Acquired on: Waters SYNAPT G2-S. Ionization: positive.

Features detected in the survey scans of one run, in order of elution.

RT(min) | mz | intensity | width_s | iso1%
22.41 | 776.542 | 4.8e2 | 2 | -
22.41 | 790.535 | 4.3e2 | 4 | -
22.42 | 834.586 | 6.8e2 | 2 | -
22.42 | 659.479 | 5.2e2 | 2 | -
22.42 | 821.468 | 4.6e2 | 5 | -
22.42 | 438.357 | 4.6e2 | 9 | -
22.42 | 444.034 | 3.9e2 | 9 | -
22.42 | 610.155 | 3.6e2 | 5 | 53
22.43 | 920.642 | 6.7e2 | 6 | -
22.43 | 854.539 | 4.0e2 | 3 | -
22.43 | 703.511 | 3.7e2 | 1 | -
22.43 | 758.185 | 7.3e2 | 3 | -
22.43 | 892.492 | 6.0e2 | 8 | 35
22.43 | 600.338 | 5.6e2 | 12 | -
22.44 | 645.365 | 7.5e2 | 13 | -
22.44 | 1068.594 | 4.8e2 | 1 | 41
22.44 | 702.508 | 6.0e2 | 1 | -
22.44 | 921.640 | 3.8e2 | 2 | -
22.45 | 644.462 | 3.9e2 | 2 | -
22.45 | 685.173 | 7.4e2 | 3 | -
22.45 | 937.523 | 4.3e2 | 5 | -
22.45 | 451.342 | 3.8e2 | 5 | -
22.45 | 407.316 | 6.1e2 | 8 | -
22.45 | 805.572 | 4.7e2 | 6 | -
22.45 | 980.536 | 4.3e2 | 6 | -
22.46 | 835.573 | 5.6e2 | 7 | 37
22.46 | 446.031 | 4.4e2 | 9 | -
22.46 | 848.570 | 4.1e2 | 1 | 44
22.46 | 1024.571 | 4.0e2 | 4 | 71
22.46 | 758.178 | 6.9e2 | 2 | -
22.46 | 747.523 | 5.9e2 | 6 | -
22.46 | 645.359 | 5.6e2 | 2 | 40
22.46 | 820.463 | 4.9e2 | 5 | -
22.46 | 877.613 | 3.6e2 | 2 | -
22.46 | 716.518 | 6.6e2 | 9 | -
22.46 | 407.318 | 6.1e2 | 5 | 40
22.46 | 936.511 | 5.5e2 | 1 | -
22.46 | 892.501 | 4.8e2 | 8 | 60
22.46 | 424.342 | 4.8e2 | 11 | -
22.47 | 527.409 | 4.8e2 | 15 | -
22.47 | 832.193 | 4.0e2 | 5 | -
22.47 | 921.647 | 4.6e2 | 6 | -
22.47 | 571.432 | 4.4e2 | 4 | -
22.50 | 791.552 | 7.2e2 | 15 | -
22.50 | 642.483 | 5.0e2 | 5 | -
22.50 | 791.542 | 4.9e2 | 4 | -
22.50 | 716.521 | 5.6e2 | 5 | -
22.50 | 848.466 | 4.8e2 | 4 | 60
22.50 | 451.338 | 3.6e2 | 3 | -
22.55 | 760.529 | 3.7e2 | 5 | -
22.56 | 251.034 | 5.1e2 | 8 | -
22.56 | 744.541 | 6.5e2 | 2 | -
22.56 | 906.636 | 5.6e2 | 10 | -
22.57 | 964.667 | 5.3e2 | 2 | -
22.57 | 804.574 | 4.2e2 | 2 | -
22.57 | 795.483 | 3.8e2 | 8 | -
22.57 | 776.429 | 3.7e2 | 4 | -
22.57 | 686.171 | 7.2e2 | 3 | -
22.57 | 907.626 | 6.1e2 | 3 | -
22.57 | 790.561 | 5.7e2 | 3 | -
22.57 | 833.595 | 5.3e2 | 1 | -
22.58 | 497.037 | 3.9e2 | 6 | -
22.58 | 571.438 | 3.6e2 | 2 | -
22.59 | 687.505 | 5.8e2 | 2 | -
22.59 | 981.544 | 4.7e2 | 7 | -
22.59 | 833.597 | 6.7e2 | 3 | -
22.59 | 776.566 | 4.4e2 | 8 | -
22.59 | 704.508 | 3.6e2 | 7 | -
22.60 | 834.583 | 6.7e2 | 1 | -
22.60 | 819.591 | 6.4e2 | 4 | -
22.60 | 363.294 | 5.6e2 | 5 | -
22.60 | 240.255 | 3.9e2 | 2 | -
22.60 | 863.612 | 5.2e2 | 2 | -
22.60 | 920.627 | 3.8e2 | 2 | -
22.62 | 499.030 | 4.6e2 | 2 | -
22.62 | 980.546 | 6.9e2 | 5 | -
22.62 | 512.394 | 4.3e2 | 3 | -
22.62 | 686.177 | 3.7e2 | 1 | -
22.62 | 1068.602 | 3.6e2 | 1 | -
22.63 | 962.692 | 4.4e2 | 3 | -
22.63 | 875.223 | 3.6e2 | 2 | -
22.63 | 936.525 | 4.7e2 | 3 | -
22.63 | 776.559 | 4.5e2 | 4 | -
22.64 | 732.535 | 5.0e2 | 2 | -
22.64 | 950.659 | 3.8e2 | 1 | -
22.64 | 1068.588 | 3.7e2 | 2 | -
22.64 | 133.058 | 3.6e2 | 3 | -
22.66 | 877.621 | 6.5e2 | 8 | -
22.66 | 687.169 | 3.9e2 | 5 | -
22.67 | 672.492 | 4.9e2 | 8 | -
22.67 | 251.036 | 4.1e2 | 3 | -
22.67 | 834.593 | 4.1e2 | 5 | -
22.67 | 610.154 | 3.6e2 | 2 | -
22.67 | 468.367 | 3.6e2 | 4 | -
22.68 | 892.495 | 5.5e2 | 11 | -
22.68 | 499.033 | 5.4e2 | 2 | -
22.68 | 854.538 | 3.6e2 | 3 | -
22.68 | 745.547 | 5.7e2 | 1 | -
22.68 | 875.219 | 4.1e2 | 3 | -
22.68 | 444.034 | 4.1e2 | 11 | -
